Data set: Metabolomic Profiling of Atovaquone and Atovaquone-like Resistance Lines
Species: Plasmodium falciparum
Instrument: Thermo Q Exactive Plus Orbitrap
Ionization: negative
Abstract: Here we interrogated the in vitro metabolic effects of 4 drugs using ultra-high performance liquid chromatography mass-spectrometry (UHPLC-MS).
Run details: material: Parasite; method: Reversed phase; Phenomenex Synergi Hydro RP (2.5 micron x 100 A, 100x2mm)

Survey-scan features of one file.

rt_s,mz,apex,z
1217,399.287,4.4e5,1
1220,265.148,1.5e6,1
1220,568.543,9.2e5,1
1221,302.234,5.6e5,1
1222,343.297,8.7e5,1
1223,393.349,3.3e5,1
1224,425.339,4.3e5,1
1225,359.256,4.2e5,1
1227,455.422,1.2e6,1
1229,298.203,3.6e5,1
1230,425.303,8.5e5,1
1230,415.355,3.4e5,1
1230,401.258,3.2e5,1
1234,385.308,1.2e6,1
1234,328.250,3.9e5,1
1235,438.359,8.1e5,1
1235,386.292,5.4e5,1
1237,309.174,4.1e5,1
1238,471.381,4.3e5,1
1242,341.128,1.6e6,1
1242,449.303,4.2e5,1
1243,481.401,4.1e5,1
1243,311.169,3.6e5,1
1244,455.386,1.1e6,1
1247,284.223,7.2e5,1
1250,283.239,8.4e5,1
1250,371.292,5.7e5,1
1250,415.355,4.8e5,1
1250,296.223,3.9e5,1
1251,250.145,3.9e5,1
1252,596.574,8.8e5,1
1252,443.386,4.4e5,1
1254,400.307,4.3e5,1
1257,428.350,5.0e5,1
1259,438.359,1.8e6,1
1259,344.245,4.6e6,1
1259,255.233,1.5e6,1
1259,284.223,7.7e5,1
1261,293.179,3.7e5,1
1263,457.402,7.5e5,1
